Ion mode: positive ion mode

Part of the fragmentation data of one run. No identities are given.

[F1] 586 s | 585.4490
mz: [585.4492, 190.9107, 295.1480, 349.2015, 111.0833, 253.1218, 503.2311, 583.3151, 582.3544, 310.3152, 456.0017, 583.4544, 126.0269, 209.0075, 577.0732, 247.1274, 329.1914, 448.9294, 127.0763, 392.3188, 583.3776, 261.1325]
int: [999, 44, 37, 37, 36, 36, 36, 36, 35, 34, 33, 33, 30, 30, 29, 28, 28, 28, 27, 26, 26, 25]

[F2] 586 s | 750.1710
mz: [750.1797, 416.2728, 300.8038, 735.4920, 748.2678, 746.6567, 730.8270, 513.3354, 598.5684, 193.0962, 485.2892, 699.4626, 747.0356, 393.2504, 570.7098, 628.4084, 179.1114, 747.5449, 747.8333, 585.4093, 525.3564, 655.4203]
int: [999, 312, 273, 240, 234, 223, 212, 206, 206, 201, 201, 195, 195, 190, 190, 190, 184, 184, 184, 179, 173, 167]

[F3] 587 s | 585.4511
mz: [585.4466, 582.7017, 248.8586, 281.3014, 583.4451, 416.7748, 544.3058, 583.8815, 123.0442, 516.2933, 582.9686, 80.9483, 273.8877, 302.0878, 311.0963, 119.0898, 325.2126, 396.2198, 583.3799, 124.0868, 231.0685, 299.2568]
int: [999, 44, 41, 35, 30, 28, 27, 26, 25, 25, 24, 24, 24, 24, 23, 21, 21, 21, 21, 20, 20, 19]

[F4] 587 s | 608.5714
mz: [608.5761, 282.2774, 606.5845, 581.5817, 605.4363, 580.5826, 352.3306, 283.2766, 590.5631, 564.4632, 605.5236, 591.5622, 297.2221, 237.1077, 518.3812, 123.0329, 238.9063, 353.3117, 114.1015, 203.0569, 421.9301, 272.1426]
int: [999, 584, 289, 276, 214, 198, 166, 154, 141, 129, 129, 122, 97, 85, 85, 82, 82, 82, 79, 79, 79, 69]

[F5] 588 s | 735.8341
mz: [735.8358, 173.0760, 733.5529, 174.0814, 733.9893, 137.1067, 117.0945, 733.4486, 233.1749, 389.2484, 361.1168, 577.4224, 232.0712, 732.2626, 244.1722, 339.2569, 381.2606, 724.9074, 302.6986, 733.1489, 322.7280, 621.8533]
int: [999, 251, 165, 162, 159, 148, 131, 131, 112, 109, 106, 98, 95, 95, 92, 92, 92, 92, 89, 89, 87, 84]

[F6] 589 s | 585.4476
mz: [585.4534, 80.9484, 373.0080, 253.0948, 190.8976, 123.0853, 281.2442, 309.1732, 137.0622, 284.0257, 519.2512, 314.7448, 250.1286, 281.3016, 341.0867, 385.2946, 497.0049, 270.1954, 333.1550, 177.1658, 193.0729, 217.0445]
int: [999, 48, 44, 40, 39, 35, 35, 34, 33, 30, 30, 29, 28, 28, 28, 28, 28, 26, 26, 25, 25, 25]

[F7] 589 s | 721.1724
mz: [719.4941, 282.2798, 439.2026, 467.8530, 688.2595, 114.0723, 717.1750, 595.5117, 719.5932, 514.6524, 718.5704, 158.1238, 232.9620, 335.3618, 395.2583, 590.4514, 687.4830, 339.2166, 704.7238, 493.2224, 230.1505, 310.8523]
int: [999, 763, 690, 672, 581, 545, 545, 527, 527, 490, 490, 472, 472, 472, 472, 472, 472, 454, 454, 436, 418, 418]

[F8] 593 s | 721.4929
mz: [721.4935, 369.2846, 217.1189, 652.7952, 719.0089, 197.1172, 718.5137, 267.1801, 233.1433, 294.2071, 587.4605, 718.4597, 274.9120, 284.1031, 689.4717, 209.0733, 418.3842, 435.2418, 463.4257, 708.5723, 719.5126, 113.0691]
int: [999, 197, 154, 139, 133, 126, 123, 120, 114, 105, 102, 102, 99, 96, 89, 86, 86, 86, 86, 86, 86, 83]

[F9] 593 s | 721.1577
mz: [721.1592, 718.5127, 719.0128, 115.0773, 685.4534, 719.2195, 719.5332, 718.2394, 719.4699, 662.3713, 117.0915, 719.3995, 659.0207, 317.8568, 708.5654, 123.0407, 282.1897, 506.1496, 131.0718, 175.1388, 255.1721, 301.1910]
int: [999, 204, 108, 94, 94, 86, 82, 75, 74, 71, 69, 69, 68, 60, 60, 58, 58, 58, 55, 53, 53, 53]

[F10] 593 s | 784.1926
mz: [784.1982, 233.1782, 782.0550, 780.1984, 99.0790, 782.5337, 447.2787, 209.0804, 766.3091, 221.0757, 432.7975, 720.4931, 240.1668, 621.4079, 614.4861, 385.2280, 782.1329, 186.1254, 701.2136, 780.5182, 504.8300, 677.4499]
int: [999, 931, 636, 624, 534, 511, 488, 466, 454, 432, 420, 409, 398, 398, 386, 363, 363, 341, 341, 341, 329, 318]

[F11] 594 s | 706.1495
mz: [706.1526, 267.1683, 704.5269, 703.5100, 288.2016, 297.8651, 533.3756, 101.0960, 702.5588, 604.2793, 702.1478, 703.3428, 537.2274, 259.0578, 313.6969, 535.2240, 690.6362, 703.6080, 271.2125, 689.6661, 703.1390, 703.4067]
int: [999, 342, 227, 222, 213, 208, 203, 190, 180, 171, 162, 162, 157, 148, 148, 148, 148, 148, 143, 143, 143, 143]

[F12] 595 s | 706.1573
mz: [702.4941, 702.5499, 325.2220, 217.1071, 703.9810, 702.6439, 704.4890, 703.0591, 87.0476, 699.4933, 209.9222, 625.4910, 419.3000, 703.4152, 371.2122, 398.2479, 702.9750, 189.0061, 687.1353, 356.8204, 562.3497, 703.5067]
int: [999, 915, 901, 858, 830, 732, 689, 675, 521, 521, 507, 507, 492, 492, 478, 478, 478, 464, 464, 450, 450, 450]

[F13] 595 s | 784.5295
mz: [784.5317, 782.5614, 782.0685, 781.5706, 782.3010, 277.1606, 261.1765, 487.2890, 551.3690, 316.1872, 97.0645, 230.2410, 124.0875, 213.1096, 311.3010, 749.4880, 409.2189, 782.8781, 125.1045, 157.0969, 214.1400, 386.2415]
int: [999, 218, 176, 169, 162, 138, 131, 131, 121, 100, 97, 97, 93, 93, 93, 93, 90, 90, 86, 86, 86, 86]

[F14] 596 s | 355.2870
mz: [355.2826, 353.3492, 353.2276, 353.2725, 353.1532, 295.1470, 239.0976, 255.0812, 285.1298, 80.9470, 101.0726, 313.1386, 223.1373, 351.8311, 123.0429, 205.8593, 299.2926]
int: [999, 112, 56, 41, 37, 29, 21, 21, 21, 20, 20, 19, 18, 18, 17, 17, 16]

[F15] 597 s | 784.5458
mz: [248.1746, 782.5436, 498.7088, 782.0345, 117.0933, 583.0720, 613.2399, 322.9731, 423.2720, 721.4978, 390.3150, 648.4415, 718.4969, 157.1209, 467.8205, 613.9169, 511.3471, 533.8481, 703.1280, 737.5561, 782.2968, 177.1144]
int: [999, 890, 854, 781, 763, 745, 672, 600, 581, 581, 563, 563, 563, 527, 527, 527, 509, 490, 490, 490, 490, 472]

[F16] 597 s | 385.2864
mz: [383.2693, 383.2077, 264.9158, 289.1468, 197.0802, 81.0302, 97.1028, 295.9745, 223.1027, 240.1297, 137.0562, 185.9768, 257.1573, 338.3517, 135.0123, 291.1752, 325.1924, 305.2053, 383.1418, 98.1054, 338.9000, 217.9370]
int: [999, 489, 312, 312, 281, 260, 260, 260, 250, 250, 229, 229, 229, 229, 219, 219, 219, 208, 208, 198, 198, 187]

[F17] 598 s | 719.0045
mz: [186.1289, 715.5825, 344.8971, 77.0611, 716.6009, 159.1443, 228.8143, 331.2051, 335.6994, 253.8497, 715.4766, 153.1139, 302.2150, 448.2981, 494.2858, 717.4294, 449.3805, 371.2685, 496.3236, 695.4692, 402.2621, 233.1761]
int: [999, 953, 863, 840, 794, 772, 749, 749, 749, 726, 726, 704, 704, 704, 681, 681, 658, 636, 636, 636, 613, 590]

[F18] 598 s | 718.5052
mz: [718.4981, 716.1519, 402.2364, 715.5602, 621.4013, 715.5264, 435.4233, 349.2450, 715.6096, 706.4431, 317.2127, 360.2485, 713.8013, 714.7150, 328.0829, 716.4587, 260.1956, 465.9556, 549.4400, 81.0714, 314.1988, 408.7832]
int: [999, 575, 513, 407, 371, 362, 354, 336, 327, 292, 283, 283, 283, 283, 256, 256, 248, 248, 248, 239, 230, 230]

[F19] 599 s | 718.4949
mz: [718.4922, 716.8383, 663.4308, 495.2682, 715.8220, 133.0787, 177.0904, 215.1397, 713.8372, 137.0998, 262.8468, 353.2718, 551.9080, 318.0347, 696.1229, 489.3078, 325.2208, 282.2805, 437.4207, 589.2477, 389.2065, 524.9966]
int: [999, 180, 137, 131, 118, 114, 111, 108, 108, 104, 104, 104, 104, 98, 98, 95, 91, 88, 88, 88, 82, 82]

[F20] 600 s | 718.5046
mz: [718.5041, 715.6172, 715.4364, 495.2686, 715.5683, 383.1399, 551.3171, 663.4481, 664.4694, 217.0813, 327.0770, 607.4037, 342.2111, 243.1615, 583.0421, 606.4323, 117.0938, 389.2383, 679.0098, 273.1856, 715.4786, 716.5557]
int: [999, 138, 130, 106, 106, 103, 103, 100, 98, 95, 92, 92, 90, 87, 87, 87, 84, 84, 84, 81, 81, 81]

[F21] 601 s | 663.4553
mz: [663.4579, 495.2691, 439.2044, 383.1385, 551.3356, 607.3906, 608.3953, 327.0788, 440.2041, 552.3284, 328.0815, 496.2723, 660.4360, 661.3574, 251.0511, 603.5670, 661.4792, 368.9876, 431.2717, 425.7731, 497.2665, 661.1342]
int: [999, 398, 368, 282, 220, 208, 160, 152, 103, 102, 84, 61, 59, 59, 47, 47, 44, 41, 41, 40, 35, 35]

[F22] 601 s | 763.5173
mz: [101.0692, 706.1412, 763.5237, 706.4820, 405.2420, 333.2119, 516.8363, 406.2677, 759.8323, 373.2454, 619.8861, 760.5374, 405.0049, 649.9218, 101.0979, 582.4042, 121.0681, 234.1774, 582.8906, 761.0211, 224.1740, 308.1852]
int: [999, 286, 144, 137, 101, 89, 89, 83, 83, 81, 78, 78, 76, 73, 71, 71, 68, 68, 68, 68, 66, 66]

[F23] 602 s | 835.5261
mz: [173.0790, 833.2399, 174.0798, 832.9009, 833.8989, 441.3240]
int: [999, 112, 110, 78, 64, 42]

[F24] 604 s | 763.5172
mz: [101.0698, 706.4894, 98.0724, 760.2572, 763.5226, 761.5707, 707.1221, 233.8298, 512.3867, 305.2183, 707.1622, 740.1791, 299.1561, 702.4991, 477.3307, 650.4360, 133.0812, 272.1812, 459.8322, 761.4971, 100.0740, 760.5052]
int: [999, 266, 136, 127, 120, 99, 89, 87, 87, 80, 78, 75, 73, 73, 71, 71, 68, 66, 66, 66, 63, 63]

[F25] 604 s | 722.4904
mz: [685.4341, 686.4378, 663.4537, 664.4578, 551.3259, 439.2059, 607.3892, 720.8297, 719.0101, 495.2658, 496.2685]
int: [999, 352, 224, 125, 121, 117, 116, 104, 84, 67, 43]

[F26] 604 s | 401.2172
mz: [399.3074, 399.2561, 352.6826, 390.2025, 353.6621, 324.6569, 399.4686, 355.6707, 265.0302, 175.0028]
int: [999, 103, 86, 71, 50, 49, 49, 44, 42, 41]

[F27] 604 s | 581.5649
mz: [581.5647, 282.2799, 343.3349, 325.3217, 326.3100, 579.9221, 88.0744, 563.5718, 344.3396, 564.5471, 283.2858, 193.0878, 579.3243, 578.4807, 188.9183, 578.5472, 573.8849, 579.3624, 249.1223, 579.4236, 209.9142, 579.5723]
int: [999, 862, 332, 298, 251, 162, 137, 137, 114, 110, 106, 79, 73, 72, 70, 70, 62, 62, 54, 52, 50, 50]

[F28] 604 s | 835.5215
mz: [173.0793, 832.9033, 833.5558, 833.2414, 833.9167, 797.0433, 175.1113, 174.0824, 753.0246, 818.5676, 783.8796, 510.8483, 785.2065, 313.3185, 169.1360, 304.2036, 452.8960, 766.5010, 779.7906]
int: [999, 110, 108, 99, 87, 73, 61, 55, 55, 51, 50, 44, 44, 42, 40, 40, 40, 40, 40]

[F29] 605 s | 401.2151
mz: [399.3063, 352.6748, 390.7146, 353.6775, 278.0776, 330.0450, 399.1451]
int: [999, 109, 60, 54, 49, 42, 42]

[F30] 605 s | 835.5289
mz: [173.0783, 833.2310, 833.5787, 685.4559, 174.0774, 832.9215, 173.1144, 770.1863, 833.8852, 118.0941, 833.0350, 490.7809, 173.0422, 231.1940, 696.4911]
int: [999, 283, 164, 111, 104, 85, 72, 55, 55, 51, 48, 42, 40, 40, 40]

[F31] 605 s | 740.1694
mz: [740.1719, 738.5174, 738.6271, 737.5115, 738.2987, 687.1236, 685.4473, 313.1962, 326.7524, 736.4698, 363.3301, 485.3473, 603.5406, 738.1484, 166.1333, 228.1497, 484.3278, 736.7388, 101.0954, 258.8925, 312.3239, 503.3056]
int: [999, 314, 251, 246, 246, 241, 227, 188, 183, 183, 178, 178, 178, 164, 145, 145, 140, 135, 125, 121, 121, 121]

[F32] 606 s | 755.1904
mz: [755.1802, 753.2640, 753.5225, 753.0154, 751.5195, 409.9324, 685.4269, 123.0398, 351.7484, 305.8898, 677.4434, 751.8846, 753.1905, 465.0971, 752.7723, 453.9665, 512.3111, 663.8430, 752.0581, 752.9207, 284.1785, 567.3544]
int: [999, 659, 617, 502, 136, 134, 120, 117, 105, 100, 93, 88, 88, 86, 86, 76, 76, 74, 74, 74, 72, 72]

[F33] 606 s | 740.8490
mz: [740.8427, 603.5251, 737.5145, 686.4478, 621.4138, 554.8699, 738.5226, 117.0886, 485.3531, 554.5092, 323.1444, 652.9832, 229.1510, 344.9013, 582.8955, 244.1722, 233.1637, 583.3765, 175.1209, 231.1040, 647.3410, 714.8726]
int: [999, 336, 267, 259, 238, 230, 174, 158, 150, 150, 141, 133, 129, 129, 129, 121, 117, 117, 113, 113, 113, 113]

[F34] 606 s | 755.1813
mz: [755.1848, 753.5225, 753.2702, 753.0278, 277.1832, 685.4295, 753.6367, 532.3330, 81.0336, 692.4179, 473.9817, 719.4963, 380.7648, 752.0686, 297.9986, 471.3332, 692.5018, 122.0440, 583.9113, 448.5444, 734.4993, 749.6594]
int: [999, 899, 841, 254, 212, 173, 154, 141, 135, 132, 129, 122, 116, 116, 112, 112, 106, 103, 103, 96, 96, 96]

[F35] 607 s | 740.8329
mz: [740.8390, 737.5159, 739.0006, 244.1678, 737.2881, 685.4270, 471.3351, 87.0425, 233.1749, 383.2740, 493.6682, 738.7698, 738.8637, 722.2264, 739.0793, 739.2604, 235.1563, 721.3655, 108.0865, 467.3136, 720.8086, 738.5117]
int: [999, 289, 271, 194, 190, 187, 168, 165, 165, 150, 143, 143, 143, 135, 132, 132, 124, 124, 121, 121, 121, 121]

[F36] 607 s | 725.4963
mz: [685.4341, 686.4379, 725.4968, 687.4409, 663.4543, 664.4664, 495.2701]
int: [999, 387, 122, 91, 90, 74, 73]

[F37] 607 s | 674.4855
mz: [674.4762, 671.5928, 672.5026, 672.0165, 292.9000, 603.7720, 585.2097, 198.9906, 367.1331, 672.1255, 111.0802, 132.9916, 163.0005, 193.1548, 437.4217, 603.5663, 612.9828, 183.9935, 341.1830, 627.0402, 402.0423, 297.2491]
int: [999, 153, 153, 135, 114, 99, 93, 90, 90, 84, 81, 78, 78, 78, 78, 78, 78, 75, 75, 75, 72, 69]

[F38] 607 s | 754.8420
mz: [753.2692, 754.8425, 753.0140, 752.5260, 469.2939, 730.4497, 750.9854, 487.3339, 438.3051, 336.7221, 452.2837, 491.2695, 751.5078, 752.8724, 529.0342, 667.8929, 737.1602, 752.2785, 135.0050, 272.1753, 352.2712, 752.6556]
int: [999, 428, 352, 157, 94, 83, 72, 70, 68, 63, 63, 63, 63, 63, 61, 61, 61, 59, 57, 57, 57, 57]

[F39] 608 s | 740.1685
mz: [740.1662, 467.3148, 311.2867, 737.2322, 737.3767, 738.5222, 738.6087, 685.4327, 99.0854, 733.1772, 247.8340, 456.2997, 570.3818, 720.9628, 137.1100, 80.9490, 417.2702, 622.4205, 686.4432, 737.7568, 205.1299, 273.1813]
int: [999, 202, 184, 184, 178, 175, 143, 137, 122, 119, 113, 113, 107, 107, 101, 98, 98, 98, 98, 98, 95, 95]

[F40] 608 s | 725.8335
mz: [685.4370, 686.4404, 725.8252, 687.4415, 663.4525, 551.3330, 706.1781]
int: [999, 504, 127, 117, 103, 75, 44]

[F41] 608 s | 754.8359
mz: [753.2666, 753.0219, 752.5210, 752.6240, 527.0325, 207.2127, 342.2209, 751.9792, 752.7515, 466.7942, 354.7430, 465.9755, 525.3489, 97.0971, 574.1610, 419.2659, 685.4280, 203.0995, 422.7970, 477.1454, 750.6061, 177.1469]
int: [999, 431, 182, 112, 106, 104, 104, 98, 98, 95, 92, 92, 92, 90, 90, 84, 84, 81, 81, 81, 81, 78]

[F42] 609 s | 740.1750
mz: [740.1717, 738.5353, 738.5812, 525.3593, 701.8729, 737.4833, 506.5845, 378.6569, 225.1525, 409.2824, 619.4292, 175.1289, 319.2132, 736.9812, 737.5321, 738.0240, 244.1548, 282.2937, 567.2918, 577.8815, 125.0809, 486.3305]
int: [999, 146, 118, 110, 88, 82, 79, 77, 75, 75, 71, 69, 69, 69, 69, 69, 67, 67, 67, 64, 62, 62]

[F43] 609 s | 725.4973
mz: [685.4371, 686.4467, 725.4914, 663.4592, 723.5765, 687.4517, 495.2689, 664.4644, 722.8261, 723.5024, 723.3389, 389.2482, 271.8577, 551.2981, 607.3941, 722.5934, 157.1211, 706.6258, 439.1922]
int: [999, 535, 379, 124, 119, 103, 78, 78, 61, 55, 51, 48, 45, 45, 45, 45, 43, 43, 40]

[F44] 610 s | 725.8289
mz: [685.4344, 686.4407, 725.8322, 687.4523, 663.4489, 724.1628, 331.7336, 723.4839, 723.6146, 703.4637, 446.2932, 664.4518, 723.8161, 293.1902, 193.0886, 271.8359, 551.3406, 723.9831, 724.0718, 408.2626, 411.3234, 447.3602]
int: [999, 442, 360, 172, 95, 82, 65, 59, 59, 56, 52, 48, 48, 47, 45, 45, 45, 45, 45, 44, 43, 43]

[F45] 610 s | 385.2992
mz: [383.2788, 137.0562, 181.1576, 215.1142, 368.9357, 101.0367, 237.1039, 190.9032, 191.0050, 362.9906, 253.0046, 196.9843, 326.1672, 382.9915, 162.9075]
int: [999, 270, 270, 252, 207, 198, 189, 180, 180, 180, 171, 162, 153, 153, 144]

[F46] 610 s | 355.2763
mz: [353.3551, 287.9992, 349.1454, 130.9958, 288.0395, 127.1294, 310.3245, 308.9359, 353.1980, 352.2247, 353.2628]
int: [999, 427, 348, 337, 303, 247, 236, 213, 202, 191, 191]

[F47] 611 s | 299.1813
mz: [299.1818, 157.0758, 283.1781, 297.1779, 256.1486, 171.1031, 238.0823, 252.8681, 242.1528, 186.9068, 282.1870, 173.0344, 253.1730, 284.9697, 187.0284, 257.1860, 283.1240, 233.0803, 259.0138, 283.0823]
int: [999, 93, 81, 81, 72, 69, 69, 66, 63, 60, 60, 57, 57, 57, 54, 54, 54, 48, 48, 48]

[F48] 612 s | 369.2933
mz: [369.2924, 131.0818, 113.0731, 305.1588, 203.0535, 130.1041, 135.0802, 198.1233, 123.0829, 172.9791, 177.1767, 256.9021, 367.2439, 111.1161, 117.0953, 137.0545, 244.8425, 131.0634, 135.0001, 169.9778, 283.2824]
int: [999, 149, 140, 108, 89, 82, 82, 82, 79, 79, 79, 76, 76, 73, 67, 67, 67, 63, 63, 63, 60]

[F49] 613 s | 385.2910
mz: [385.2900, 383.3049, 311.1442, 197.0810, 338.3285, 364.9832, 383.2188, 181.0826, 323.0339, 153.0501, 255.1206, 324.3320, 178.0659, 223.0915, 226.8793, 177.0848]
int: [999, 106, 65, 45, 43, 39, 39, 34, 34, 29, 29, 29, 28, 28, 26, 25]

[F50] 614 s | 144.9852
mz: [121.9660, 144.9817, 131.9640, 123.9649]
int: [999, 329, 144, 128]

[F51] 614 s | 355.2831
mz: [355.2829, 353.3463, 287.0805, 335.3360, 120.9855, 269.9713, 353.1278, 306.2785, 353.2450, 353.2154, 275.2749, 313.0034]
int: [999, 124, 45, 43, 37, 37, 33, 32, 32, 29, 24, 23]

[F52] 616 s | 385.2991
mz: [385.2938, 383.2757, 137.0576, 383.3177, 135.0025, 114.0917, 148.9634, 221.1123, 325.2019, 123.0402, 256.1135, 117.9582, 365.3073, 380.3597, 219.0520, 251.1853, 338.8971, 343.0168, 383.2055, 380.7898, 216.9415, 336.8532]
int: [999, 163, 80, 66, 55, 47, 42, 41, 41, 38, 36, 31, 30, 30, 28, 28, 28, 28, 28, 27, 25, 25]

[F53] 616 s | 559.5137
mz: [559.5151, 282.2756, 282.2977, 281.2918, 371.0434, 307.3090, 521.0592, 91.0567, 537.0147, 197.0762, 492.2619, 249.0324, 255.9342, 275.0771, 557.4584, 280.9204, 325.3199, 335.1772, 557.0908, 344.7692, 557.2683, 557.4108]
int: [999, 213, 143, 130, 111, 105, 89, 86, 83, 73, 73, 70, 70, 67, 67, 64, 64, 64, 64, 60, 60, 60]

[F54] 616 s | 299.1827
mz: [299.1845, 297.2357, 253.1797, 293.9936, 132.9883, 212.0608, 115.9535, 212.9314, 184.8869, 181.0213, 297.1138, 133.9751]
int: [999, 151, 120, 80, 70, 68, 60, 58, 53, 50, 48, 45]

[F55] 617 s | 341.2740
mz: [339.2504, 339.1548, 244.9094, 121.0649, 158.9618, 339.2141, 295.9807, 301.0673, 276.9902, 137.0461, 283.1487, 339.2812, 299.1550]
int: [999, 698, 584, 547, 471, 471, 452, 434, 415, 396, 321, 321, 302]

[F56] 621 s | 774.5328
mz: [774.5264, 770.6199, 772.8900, 772.5159, 772.6188, 771.6344, 753.5132, 761.0198, 217.1310, 266.8384, 724.7600, 733.9952, 191.1448, 389.7639, 744.1846, 117.0922, 309.2838, 771.5934, 772.8521, 283.2739, 583.4069, 99.0800]
int: [999, 286, 156, 127, 114, 107, 99, 99, 96, 94, 94, 88, 83, 81, 81, 78, 78, 78, 78, 75, 75, 73]

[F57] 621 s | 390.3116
mz: [390.3118, 331.0600, 195.1190, 193.0674, 191.1027, 327.1926, 388.2622, 247.2443, 345.9892, 112.0935, 120.9883, 321.1354, 262.1161, 305.1769]
int: [999, 88, 77, 74, 68, 68, 68, 65, 65, 62, 56, 53, 50, 47]

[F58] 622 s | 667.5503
mz: [667.5497, 664.4582, 267.1760, 664.8315, 665.2892, 664.5044, 327.2543, 650.8375, 371.0531, 226.0992, 184.0017, 283.0118, 325.3271, 407.3626, 535.9450, 664.6474, 230.1137, 236.9928, 289.0433, 403.1988, 612.3881, 167.0789]
int: [999, 200, 124, 113, 110, 107, 99, 99, 82, 76, 73, 73, 73, 73, 71, 71, 68, 68, 68, 68, 68, 65]

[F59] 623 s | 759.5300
mz: [759.5194, 757.6049, 757.9171, 233.1705, 247.8390, 267.1801, 559.5212, 756.8544, 758.0212, 476.3431, 244.1582, 397.1168, 313.2092, 385.1806, 689.5207, 205.1071, 670.1465, 335.1222, 755.6151, 120.9767, 261.8393, 388.2362]
int: [999, 273, 126, 121, 115, 112, 100, 95, 95, 92, 89, 89, 83, 80, 80, 77, 77, 75, 75, 72, 72, 72]

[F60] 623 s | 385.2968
mz: [385.2948, 383.2769, 123.0395, 326.2911, 383.3353, 97.0693, 382.9613, 258.0403, 325.1878, 251.1246, 359.9641, 137.0415, 318.9886, 141.0546, 262.9451, 316.1950, 323.2691, 177.0879, 191.0650, 247.0954, 287.0749, 382.9960]
int: [999, 120, 54, 48, 45, 40, 38, 35, 30, 27, 27, 25, 25, 24, 24, 24, 24, 21, 21, 21, 21, 21]

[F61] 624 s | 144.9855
mz: [121.9657, 144.9837, 131.9594, 123.9649]
int: [999, 332, 165, 43]

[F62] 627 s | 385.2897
mz: [385.2923, 383.2766, 315.1739, 217.0358, 100.0753, 383.1979, 327.1417, 355.1863, 255.1183, 193.0853, 249.1468, 203.0705, 253.1076, 318.9384, 245.0087, 365.1936, 223.1087, 253.0777, 365.3132, 383.0142, 123.0410, 181.0036]
int: [999, 139, 53, 51, 46, 46, 42, 42, 38, 35, 35, 34, 34, 32, 31, 31, 30, 28, 28, 28, 24, 24]

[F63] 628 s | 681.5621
mz: [681.5657, 679.3907, 678.1887, 660.6503, 679.5211, 236.1323, 307.1941, 351.2433, 615.4627, 643.2438, 337.1115, 361.0669, 661.5090, 346.3426, 678.4358, 241.0406, 365.1131, 368.0290, 637.8966, 322.9594, 436.2618, 663.4335]
int: [999, 104, 93, 63, 60, 58, 56, 56, 54, 53, 49, 49, 47, 46, 46, 44, 44, 44, 44, 42, 42, 42]

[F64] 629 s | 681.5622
mz: [681.5664, 679.4338, 535.1636, 678.4659, 678.5049, 576.1299, 330.1365, 508.3253, 259.0836, 285.2715, 305.1308, 337.2081, 115.9651, 302.2133, 546.6309, 558.2958, 658.9204, 483.3146, 568.9919, 317.1690, 613.0190, 616.4672]
int: [999, 89, 58, 58, 53, 51, 47, 46, 44, 44, 44, 42, 40, 40, 40, 40, 40, 39, 39, 37, 37, 37]

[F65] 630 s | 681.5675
mz: [681.5586, 678.3560, 679.5636, 503.3123, 324.2142, 150.9968, 495.2675, 677.9420, 335.1940, 419.9550, 647.5455, 516.1088, 239.0143, 296.2477, 509.2128, 517.1089, 655.9772, 663.4682, 679.4529, 271.1030, 293.0401, 679.4935]
int: [999, 109, 72, 60, 58, 56, 56, 54, 52, 52, 52, 50, 47, 47, 47, 47, 47, 47, 47, 45, 45, 45]
